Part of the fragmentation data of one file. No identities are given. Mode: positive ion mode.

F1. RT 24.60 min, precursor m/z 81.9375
strong (>30%): 67.041 79.940 80.048 81.937
medium (5-30%): 49.987 79.050
weak (<5%): 67.074

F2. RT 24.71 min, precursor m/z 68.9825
strong (>30%): 41.003 42.033 65.965

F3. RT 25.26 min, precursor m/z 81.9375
strong (>30%): 55.054 77.039
medium (5-30%): 41.039
weak (<5%): 77.074

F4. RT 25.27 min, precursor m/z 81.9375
strong (>30%): 53.939 64.029 67.042
weak (<5%): 53.039

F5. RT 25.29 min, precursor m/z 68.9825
strong (>30%): 41.039 42.034

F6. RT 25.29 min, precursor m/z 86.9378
strong (>30%): 41.039 53.940 69.935 70.943
medium (5-30%): 40.971 42.966 44.991 58.960
weak (<5%): 45.022 70.971

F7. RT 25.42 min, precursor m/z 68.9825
strong (>30%): 42.033 49.989
medium (5-30%): 40.984 41.038

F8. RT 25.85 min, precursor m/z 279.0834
strong (>30%): 59.049 77.037 97.966 164.828 219.045 261.070 279.082
medium (5-30%): 107.084 154.892 161.867 162.994 174.924 175.146 188.996 189.067 203.031 216.923 220.998 223.991 229.907 234.030 235.090

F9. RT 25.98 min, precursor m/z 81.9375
strong (>30%): 65.038
medium (5-30%): 67.041 81.939
weak (<5%): 55.934 56.964 65.064

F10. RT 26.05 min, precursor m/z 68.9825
strong (>30%): 41.039
medium (5-30%): 42.033 52.940
weak (<5%): 41.079

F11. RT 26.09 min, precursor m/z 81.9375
strong (>30%): 41.038 53.039 65.038 81.936

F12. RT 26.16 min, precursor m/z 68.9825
strong (>30%): 41.038

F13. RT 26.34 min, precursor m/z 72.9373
strong (>30%): 55.935 72.937
medium (5-30%): 45.034
weak (<5%): 41.040 42.035 43.019 44.994 55.055

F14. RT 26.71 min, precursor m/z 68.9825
strong (>30%): 41.038 42.035 55.935 65.963
weak (<5%): 42.067 43.190

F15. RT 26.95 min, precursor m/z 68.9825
strong (>30%): 41.039

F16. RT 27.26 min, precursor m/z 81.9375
strong (>30%): 40.987
medium (5-30%): 40.061

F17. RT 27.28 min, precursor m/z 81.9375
strong (>30%): 53.824 65.038

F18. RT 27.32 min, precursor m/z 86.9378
strong (>30%): 69.934 70.942
medium (5-30%): 42.967 45.035 54.945 55.934 56.941 57.058 58.960 69.070
weak (<5%): 40.970 43.019 53.038 53.939 58.941 69.964

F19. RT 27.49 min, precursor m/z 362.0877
strong (>30%): 127.038 207.063 265.103 362.083
medium (5-30%): 46.065 74.094 109.026 172.026 185.076 266.102 279.335 282.133 293.800 302.284 311.832 323.800
weak (<5%): 113.058 119.970 206.070 308.914 315.819 318.791

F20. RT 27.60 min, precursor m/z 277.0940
strong (>30%): 277.093
medium (5-30%): 67.055 68.941 69.070 84.937 127.074 152.869 156.900 163.147 167.869 198.889 205.851 217.833
weak (<5%): 97.932 127.127 167.894 205.884 205.913 216.828 244.824 258.934

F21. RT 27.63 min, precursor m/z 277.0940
strong (>30%): 277.092
medium (5-30%): 92.965 129.878 142.906 212.862 214.847 231.037 258.749 258.901
weak (<5%): 83.082 155.902 179.899 206.918

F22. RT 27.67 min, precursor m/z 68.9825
strong (>30%): 40.986
medium (5-30%): 66.031

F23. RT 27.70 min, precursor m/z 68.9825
strong (>30%): 41.038 42.034

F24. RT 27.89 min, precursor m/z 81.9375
strong (>30%): 67.043

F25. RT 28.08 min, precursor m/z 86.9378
strong (>30%): 69.934
medium (5-30%): 40.970 44.050 53.938 56.941 57.057 58.968 70.941
weak (<5%): 71.106 71.950

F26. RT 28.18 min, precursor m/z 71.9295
strong (>30%): 42.034 44.050 55.055 55.934 57.057 71.928
medium (5-30%): 42.202 56.051

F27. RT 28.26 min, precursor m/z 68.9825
strong (>30%): 40.494 41.039 52.939
medium (5-30%): 42.033

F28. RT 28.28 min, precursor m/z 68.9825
strong (>30%): 41.003 41.038 42.034 52.941
medium (5-30%): 56.935

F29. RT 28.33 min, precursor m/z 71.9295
strong (>30%): 44.050 55.055 55.934 55.957 71.930
medium (5-30%): 41.039 42.034 56.049 57.058
weak (<5%): 41.065 56.375

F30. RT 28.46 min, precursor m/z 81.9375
strong (>30%): 41.039
medium (5-30%): 41.060 53.039 78.026

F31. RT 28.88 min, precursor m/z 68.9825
strong (>30%): 41.039 42.034
weak (<5%): 53.613

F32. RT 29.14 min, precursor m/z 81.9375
strong (>30%): 62.963
medium (5-30%): 62.986

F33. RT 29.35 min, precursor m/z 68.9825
strong (>30%): 41.003 41.028 41.039 42.034
medium (5-30%): 57.936

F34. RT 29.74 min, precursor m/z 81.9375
strong (>30%): 55.041 55.053
medium (5-30%): 80.058

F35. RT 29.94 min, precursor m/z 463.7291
strong (>30%): 463.726
medium (5-30%): 60.056 87.100 157.107 371.202 385.673 390.191 391.196 419.189 429.173 440.211 455.212
weak (<5%): 98.062 120.078 126.058 143.034 195.111 201.120 390.694 390.758 444.865 455.731

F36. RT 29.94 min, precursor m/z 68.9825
strong (>30%): 42.033
medium (5-30%): 53.939 65.964

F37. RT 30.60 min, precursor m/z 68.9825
strong (>30%): 41.038 42.034 53.939

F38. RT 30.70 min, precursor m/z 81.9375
strong (>30%): 55.935 79.053
medium (5-30%): 41.037

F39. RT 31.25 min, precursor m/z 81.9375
strong (>30%): 40.988 67.040

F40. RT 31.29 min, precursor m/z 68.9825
strong (>30%): 41.039 42.033
medium (5-30%): 42.283 54.937 68.981

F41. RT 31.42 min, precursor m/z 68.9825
strong (>30%): 40.494 41.040
medium (5-30%): 52.940

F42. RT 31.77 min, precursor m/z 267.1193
strong (>30%): 101.927 193.158 207.099 235.983 236.850 241.883 249.108 267.122
medium (5-30%): 69.057 101.963 147.043 161.096 165.088 167.855 221.123 226.993 239.111
weak (<5%): 193.192 203.104

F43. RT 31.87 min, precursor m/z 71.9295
strong (>30%): 42.035 44.050 55.935 56.052 57.058 71.930
medium (5-30%): 41.364 43.954 55.054 55.956
weak (<5%): 55.242 56.178

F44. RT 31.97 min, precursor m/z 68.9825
strong (>30%): 41.038 42.034
medium (5-30%): 40.017

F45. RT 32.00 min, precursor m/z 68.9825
strong (>30%): 42.035

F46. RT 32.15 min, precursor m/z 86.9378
strong (>30%): 56.941 69.934 70.941
medium (5-30%): 44.056 53.937 58.016 58.933
weak (<5%): 56.984 70.972

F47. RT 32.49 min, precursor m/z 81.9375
strong (>30%): 41.039 42.035
medium (5-30%): 55.055 67.040

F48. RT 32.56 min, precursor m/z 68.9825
strong (>30%): 41.038 42.034 52.940
medium (5-30%): 65.965 68.982

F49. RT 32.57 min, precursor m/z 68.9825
strong (>30%): 41.039 65.963
medium (5-30%): 41.064

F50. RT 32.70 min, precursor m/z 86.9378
strong (>30%): 53.940 69.934 70.942 86.936
medium (5-30%): 42.965 56.943 58.938
weak (<5%): 41.038 57.931 70.973

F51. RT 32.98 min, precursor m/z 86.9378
strong (>30%): 40.970 42.966 69.933 70.943
medium (5-30%): 43.054 44.014 54.947 55.934 70.017
weak (<5%): 53.937 86.936

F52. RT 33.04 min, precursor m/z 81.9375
strong (>30%): 62.964

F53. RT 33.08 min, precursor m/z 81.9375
strong (>30%): 41.040 53.036 80.030
weak (<5%): 53.068

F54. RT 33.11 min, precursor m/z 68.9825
strong (>30%): 41.027 41.038 42.033 68.980
medium (5-30%): 51.940 62.934

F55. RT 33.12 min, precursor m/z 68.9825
strong (>30%): 40.496 41.039 42.035
weak (<5%): 40.521 42.062

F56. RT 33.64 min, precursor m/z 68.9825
strong (>30%): 41.039 52.017

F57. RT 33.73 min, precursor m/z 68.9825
strong (>30%): 42.035 49.082 52.940
medium (5-30%): 62.164 65.963
weak (<5%): 49.107

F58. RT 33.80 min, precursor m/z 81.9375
strong (>30%): 62.963 79.055

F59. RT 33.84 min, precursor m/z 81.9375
strong (>30%): 53.040 80.058
medium (5-30%): 65.037
weak (<5%): 80.093

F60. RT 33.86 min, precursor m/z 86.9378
strong (>30%): 41.040 69.934 70.942
medium (5-30%): 42.965 44.050 53.939 55.934 56.941
weak (<5%): 40.969 69.971 86.935

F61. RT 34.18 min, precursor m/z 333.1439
strong (>30%): 241.096 283.105
medium (5-30%): 45.035 55.017 67.053 72.089 83.028 95.058 98.981 151.990 162.091 187.088 227.077 227.112 229.095 244.787 255.108 256.111 271.937 284.109 301.121
weak (<5%): 240.086

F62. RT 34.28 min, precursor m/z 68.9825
strong (>30%): 41.038 42.034 68.981

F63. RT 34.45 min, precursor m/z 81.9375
strong (>30%): 40.987 47.957 53.039 54.042
medium (5-30%): 47.985 53.067 54.064

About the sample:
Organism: Homo sapiens
Mass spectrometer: 6545 Q-TOF LC/MS
Study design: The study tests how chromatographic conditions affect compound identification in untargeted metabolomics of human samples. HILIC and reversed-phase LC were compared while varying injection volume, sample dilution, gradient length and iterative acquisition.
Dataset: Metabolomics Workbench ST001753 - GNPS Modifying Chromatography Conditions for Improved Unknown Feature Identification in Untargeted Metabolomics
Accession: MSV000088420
